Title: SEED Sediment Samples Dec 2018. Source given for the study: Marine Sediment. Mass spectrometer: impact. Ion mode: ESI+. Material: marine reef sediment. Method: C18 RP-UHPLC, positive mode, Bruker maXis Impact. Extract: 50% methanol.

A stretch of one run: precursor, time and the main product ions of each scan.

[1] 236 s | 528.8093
Product m/z	RelativeIntensity
527.1094	0.31
526.2971	0.59
525.2878	0.45
506.7638	0.32
506.2625	0.31
493.2595	0.72
481.2557	0.81
480.7323	0.45
480.2445	0.44
473.2656	0.29
472.2579	0.53
469.2414	0.37
449.2362	0.53
438.2283	0.48
437.2357	0.66
393.2086	0.76
361.1819	0.31
349.1799	0.41
305.1552	0.25
277.0943	0.37
261.1272	0.50
233.0668	0.26
189.0427	0.31
177.1110	0.24
134.0894	0.34
133.0870	0.92
101.0540	0.26
89.0591	1.00
80.9472	0.24

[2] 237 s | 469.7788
Product m/z	RelativeIntensity
463.2419	0.07
448.7383	0.10
447.7375	0.15
447.2376	0.12
321.1240	0.14
277.0943	0.12
261.1286	0.08
251.0795	0.15
240.1107	0.08
233.0694	0.25
222.1352	0.08
221.1358	0.09
189.0415	0.12
177.1117	0.74
175.0940	0.11
174.0709	0.12
144.0758	0.49
133.0842	1.00
89.0586	0.65

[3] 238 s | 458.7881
Product m/z	RelativeIntensity
438.2359	0.08
221.1387	0.18
199.0977	0.07
178.1180	0.07
177.1114	0.42
155.0977	0.08
134.0888	0.11
133.0849	0.74
131.0711	0.09
124.0808	0.10
89.0589	1.00

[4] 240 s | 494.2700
Product m/z	RelativeIntensity
494.2694	1.00
492.2580	0.01
491.7634	0.01
491.2587	0.04
469.2481	0.01
277.0996	0.01
233.0687	0.01
177.1118	0.02
144.0751	0.01
133.0854	0.04
89.0588	0.03

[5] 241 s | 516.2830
Product m/z	RelativeIntensity
516.2825	1.00
514.2762	0.01
513.7767	0.02
513.2745	0.02
221.1368	0.01
177.1117	0.02
166.0891	0.01
144.0761	0.01
133.0853	0.03
89.0589	0.03

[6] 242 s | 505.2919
Product m/z	RelativeIntensity
481.2603	0.04
435.2183	0.03
393.2094	0.04
391.1919	0.03
349.1780	0.03
347.1644	0.03
305.1566	0.04
303.1404	0.04
265.1642	0.03
221.1386	0.14
178.1148	0.04
177.1113	0.56
175.0966	0.04
166.0884	0.13
155.0983	0.05
144.0758	0.31
135.0927	0.03
134.0880	0.07
133.0852	1.00
131.0699	0.06
124.0801	0.07
102.0669	0.08
89.0590	0.79
87.0433	0.05
80.0537	0.03
73.0298	0.04

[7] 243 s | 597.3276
Product m/z	RelativeIntensity
597.3269	1.00
595.8253	0.01
595.3241	0.02
594.8206	0.04
594.3186	0.06
581.3203	0.01
569.3160	0.01
537.2923	0.01
525.2876	0.02
493.2634	0.01
481.2635	0.02
437.2377	0.02
405.2128	0.01
393.2070	0.02
349.1815	0.01
177.1119	0.01
144.0750	0.01
133.0850	0.02
89.0592	0.02

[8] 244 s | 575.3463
Product m/z	RelativeIntensity
539.2975	0.13
538.7948	0.36
538.2968	0.30
221.1385	0.04
189.1118	0.08
177.1130	0.19
175.0960	0.03
155.0959	0.05
145.0852	0.13
134.0897	0.03
133.0851	1.00
131.0678	0.04
127.0745	0.05
124.0809	0.04
102.0674	0.05
101.0606	0.05
99.0456	0.03
89.0592	0.76
87.0430	0.12

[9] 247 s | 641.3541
Product m/z	RelativeIntensity
641.3538	1.00
639.3475	0.02
638.8469	0.03
638.3453	0.06
625.3405	0.01
613.3417	0.01
581.3149	0.01
570.3168	0.01
569.3147	0.02
537.2873	0.01
526.2902	0.01
525.2887	0.02
493.2634	0.01
481.2625	0.02
449.2362	0.01
437.2368	0.01
393.2091	0.01
349.1830	0.01
177.1111	0.01
133.0847	0.03
89.0589	0.02

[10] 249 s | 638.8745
Product m/z	RelativeIntensity
283.1758	0.02
221.1388	0.04
189.1104	0.03
177.1109	0.26
175.0957	0.04
155.0980	0.03
146.0938	0.03
145.0848	0.07
134.0884	0.06
133.0849	1.00
131.0684	0.08
124.0801	0.04
102.0665	0.02
101.0589	0.11
99.0440	0.03
90.0624	0.02
89.0591	0.75
87.0432	0.15
73.0277	0.03

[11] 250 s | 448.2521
Product m/z	RelativeIntensity
438.2365	0.20
437.2382	0.59
405.2096	0.29
394.2135	0.10
393.2142	0.29
361.1815	0.19
349.1863	0.21
317.1548	0.14
305.1589	0.16
251.0787	0.12
177.1101	0.31
145.0853	0.13
144.0772	0.12
134.0878	0.17
133.0849	1.00
101.0602	0.13
90.0616	0.17
89.0586	0.85

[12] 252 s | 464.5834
Product m/z	RelativeIntensity
462.9089	0.81
449.2347	0.35
437.2357	0.59
405.2068	0.53
393.2074	0.48
361.1843	0.38
317.1559	0.22
305.1591	0.19
277.1008	0.23
233.0694	0.24
199.0947	0.20
189.0420	0.18
177.1103	0.54
144.0741	0.32
133.0850	1.00
89.0586	0.73

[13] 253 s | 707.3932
Product m/z	RelativeIntensity
707.3936	1.00
705.3901	0.02
704.8849	0.03
704.3851	0.04
701.3948	0.01
669.3645	0.01
657.3663	0.01
625.3403	0.01
614.3351	0.01
613.3414	0.02
582.3185	0.01
581.3140	0.01
570.3154	0.01
569.3119	0.02
525.2903	0.02
493.2664	0.01
482.2634	0.01
481.2644	0.01
437.2352	0.01
393.2091	0.01
305.1582	0.01
221.1355	0.01
177.1115	0.02
166.0890	0.01
144.0751	0.01
133.0850	0.04
131.0688	0.01
89.0590	0.03

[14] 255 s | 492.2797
Product m/z	RelativeIntensity
482.2595	0.12
481.2611	0.58
449.2314	0.19
437.2371	0.33
405.2096	0.16
393.2095	0.26
361.1841	0.15
349.1798	0.15
265.0798	0.12
177.1100	0.52
144.0753	0.16
133.0853	1.00
89.0591	0.71

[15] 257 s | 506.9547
Product m/z	RelativeIntensity
493.2643	0.36
482.2600	0.19
481.2625	0.57
449.2392	0.36
437.2332	0.44
405.2175	0.27
393.2078	0.37
361.1852	0.19
299.0592	0.18
277.0957	0.25
251.0801	0.18
233.0684	0.31
177.1115	0.53
144.0751	0.26
133.0849	1.00
89.0587	0.69

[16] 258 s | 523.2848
Product m/z	RelativeIntensity
523.2842	1.00
521.6143	0.19
521.2775	0.22
493.2621	0.05
482.2667	0.02
481.2611	0.06
463.2492	0.02
449.2371	0.04
437.2354	0.05
405.2068	0.03
393.2110	0.02
361.1848	0.02
277.0946	0.02
251.0781	0.03
233.0675	0.03
177.1112	0.07
144.0753	0.02
133.0851	0.10
89.0597	0.06

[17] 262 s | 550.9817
Product m/z	RelativeIntensity
537.2899	0.19
526.2864	0.12
525.2849	0.45
493.2597	0.15
481.2615	0.22
449.2338	0.11
437.2398	0.25
393.2124	0.11
221.1373	0.20
196.0857	0.08
177.1124	0.41
166.0886	0.11
145.0844	0.08
144.0757	0.10
133.0847	1.00
124.0793	0.09
102.0682	0.08
101.0585	0.08
89.0594	0.61

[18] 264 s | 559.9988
Product m/z	RelativeIntensity
538.2916	0.05
482.2766	0.05
481.2586	0.10
233.0706	0.07
178.1146	0.09
177.1102	0.19
155.0985	0.06
145.0825	0.07
134.0890	0.05
133.0836	0.94
131.0682	0.06
128.9495	0.04
124.0792	0.16
102.0658	0.31
101.0566	0.05
89.0579	1.00
87.0406	0.07
80.0553	0.11
73.0274	0.19

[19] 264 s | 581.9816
Product m/z	RelativeIntensity
581.9824	1.00
580.3082	0.09
579.9773	0.13
569.3086	0.07
525.2867	0.03
481.2609	0.05
437.2378	0.05
393.2094	0.03
233.0634	0.02
221.1395	0.02
177.1098	0.09
166.0862	0.03
144.0741	0.04
133.0838	0.12
89.0589	0.08
87.0431	0.02

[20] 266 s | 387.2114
Product m/z	RelativeIntensity
387.2073	0.03
244.1004	0.02
243.0969	0.25
187.0343	0.23
169.0246	0.04
146.1242	0.04
145.1203	0.45
124.9982	0.17
101.0948	0.20
98.9829	0.16
90.0616	0.04
89.0585	1.00
83.0844	0.04

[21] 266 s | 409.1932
Product m/z	RelativeIntensity
409.1926	0.91
321.1409	0.11
291.0944	0.03
266.0820	0.07
265.0788	0.88
247.0680	0.19
191.0059	0.14
186.1161	0.09
185.1128	1.00
146.9797	0.17
89.0583	0.03

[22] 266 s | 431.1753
Product m/z	RelativeIntensity
431.1749	1.00
425.1569	0.01
288.0634	0.01
287.0607	0.13
185.1127	0.04
124.9358	0.13

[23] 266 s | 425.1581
Product m/z	RelativeIntensity
425.1578	1.00
369.0969	0.02
355.1214	0.01
351.0853	0.01
344.0834	0.01
343.0822	0.03
326.0743	0.01
325.0689	0.10
318.0699	0.01
317.0649	0.04
307.0586	0.02
300.0569	0.02
299.0539	0.24
287.0606	0.01
283.0598	0.01
282.0453	0.02
281.0436	0.18
269.0076	0.01
265.0477	0.01
261.0032	0.01
242.9915	0.02
224.9830	0.02
219.0864	0.01
216.9739	0.01
206.9719	0.01
201.0769	0.01
198.9648	0.02
193.0719	0.01
180.9545	0.02
175.0623	0.01
172.9511	0.01
162.9443	0.04
157.0517	0.01
154.9396	0.01
136.9291	0.03
131.0354	0.01

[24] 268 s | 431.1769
Product m/z	RelativeIntensity
431.1768	1.00
288.0652	0.01
287.0621	0.14
186.1176	0.01
185.1132	0.05
124.9363	0.17

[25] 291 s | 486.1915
Product m/z	RelativeIntensity
486.1926	0.23
388.0436	0.13
265.0828	0.30
259.0138	0.14
178.0497	0.13
171.0050	0.23
166.0478	0.20
149.0217	1.00
137.1312	0.33
95.0846	0.15

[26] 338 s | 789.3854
Product m/z	RelativeIntensity
789.3839	1.00

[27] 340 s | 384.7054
Product m/z	RelativeIntensity
314.0649	0.04
302.1700	0.05
284.1641	0.09
255.1390	0.03
225.1080	0.03
178.0467	0.03
167.0542	0.03
166.0494	0.14
165.0649	0.04
150.0266	0.04
149.0226	1.00
148.0381	0.27
137.1317	0.23
133.0268	0.09
121.0281	0.04
95.0851	0.05
81.0691	0.04

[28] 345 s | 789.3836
Product m/z	RelativeIntensity
789.3857	1.00
789.2552	0.02

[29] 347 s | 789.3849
Product m/z	RelativeIntensity
789.3808	1.00

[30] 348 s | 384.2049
Product m/z	RelativeIntensity
285.1740	0.07
284.1633	0.14
166.0488	0.13
165.0680	0.06
150.0287	0.10
149.0224	1.00
148.0392	0.19
137.1316	0.18
121.0286	0.09
